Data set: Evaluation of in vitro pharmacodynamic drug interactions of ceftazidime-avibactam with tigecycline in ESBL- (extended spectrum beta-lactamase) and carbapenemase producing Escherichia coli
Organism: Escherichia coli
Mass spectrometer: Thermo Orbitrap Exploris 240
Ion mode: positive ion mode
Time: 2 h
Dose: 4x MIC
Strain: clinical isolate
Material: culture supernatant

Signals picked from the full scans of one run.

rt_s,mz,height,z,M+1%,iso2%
501,586.729,8.0e5,-,-,-
501,262.148,7.4e5,-,-,-
501,457.253,6.9e5,-,-,-
501,584.732,6.4e5,-,-,-
501,530.767,6.4e5,-,-,-
501,662.748,6.0e5,-,-,-
502,206.894,3.1e6,-,-,-
502,208.891,2.3e6,-,-,-
502,392.796,2.0e6,-,-,-
502,283.126,1.8e6,1,12,-
502,390.799,1.5e6,-,-,-
502,324.808,1.2e6,-,-,-
502,518.741,1.1e6,-,-,-
502,450.754,1.1e6,-,-,-
502,382.767,1.1e6,-,-,-
502,394.793,9.6e5,-,-,-
502,508.713,8.2e5,-,-,-
502,448.757,8.1e5,-,-,-
502,363.067,7.7e5,1,15,39
502,479.235,7.7e5,1,21,-
502,576.700,7.3e5,-,-,-
502,462.780,6.7e5,-,-,-
502,520.738,6.5e5,-,-,-
502,326.805,6.3e5,-,-,-
502,516.744,6.2e5,-,-,-
502,578.697,6.2e5,-,-,-
502,654.716,6.1e5,-,-,-
503,82.945,8.0e6,-,-,-
503,196.865,1.1e6,-,-,-
503,440.725,1.0e6,-,-,-
503,316.776,1.0e6,-,-,-
503,256.821,1.0e6,-,-,-
503,322.811,9.9e5,-,-,-
503,312.782,9.6e5,-,-,-
503,442.722,8.2e5,-,-,-
503,254.824,7.3e5,-,-,-
503,452.751,7.1e5,-,-,-
503,384.764,6.1e5,-,-,-
504,314.779,1.5e6,-,-,-
504,432.694,1.2e6,-,-,-
504,430.697,1.1e6,-,-,-
504,198.862,1.1e6,-,-,-
504,490.652,6.1e5,-,-,-
505,230.150,4.1e6,1,11,-
507,166.086,5.3e6,-,-,-
507,242.150,9.3e5,1,10,-
508,164.920,1.8e6,-,-,-
508,435.271,8.7e5,1,23,-
509,263.098,2.4e6,1,10,-
509,313.125,1.6e6,1,13,-
509,247.108,7.4e5,-,-,-
510,86.096,5.7e6,-,-,-
510,261.046,9.4e5,-,-,-
510,142.938,8.3e5,-,-,-
510,331.085,7.1e5,-,-,-
510,297.190,6.1e5,-,-,-
510,175.108,3.0e6,-,-,-
510,291.093,8.7e5,-,-,-
511,379.195,2.4e6,1,17,-
511,219.072,1.2e6,1,13,-
511,320.119,1.1e6,-,-,-
511,401.177,1.0e6,1,19,-
512,72.081,4.7e6,-,-,-
512,298.137,3.4e6,1,11,-
512,173.128,1.0e6,-,-,-
513,276.155,4.0e6,1,13,-
513,194.102,8.6e5,-,-,-
513,364.198,6.2e5,-,-,-
514,403.176,9.7e5,1,22,-
514,351.166,8.5e5,1,19,-
514,400.208,6.9e5,1,15,-
514,227.655,6.1e5,-,-,-
515,228.171,6.4e5,-,-,-
516,291.143,6.2e6,1,15,-
516,275.208,2.5e6,-,-,-
516,90.055,1.8e6,-,-,-
517,86.096,7.8e6,-,-,-
517,72.081,6.0e6,-,-,-
517,289.091,1.3e6,-,-,-
517,458.334,9.0e5,1,26,-
517,325.148,7.5e5,-,-,-
517,436.180,6.8e5,-,-,-
517,610.319,6.0e5,-,-,-
518,317.182,8.8e5,1,12,-
519,317.111,1.5e6,1,18,-
519,547.106,7.6e5,1,26,-
519,317.193,6.9e5,-,-,-
519,221.003,6.6e5,-,-,-
520,188.111,7.8e6,1,4,-
521,70.065,7.3e6,1,5,-
521,242.186,8.1e5,1,18,-
522,459.256,1.3e6,1,23,-
522,133.032,1.0e6,-,-,-
523,150.058,5.4e6,1,7,-
523,226.155,8.4e5,-,-,-
523,401.287,4.7e6,1,19,-
523,269.168,1.9e6,-,-,-
523,269.151,1.6e6,-,-,-
523,445.229,9.8e5,-,-,-
523,269.173,9.0e5,-,-,-
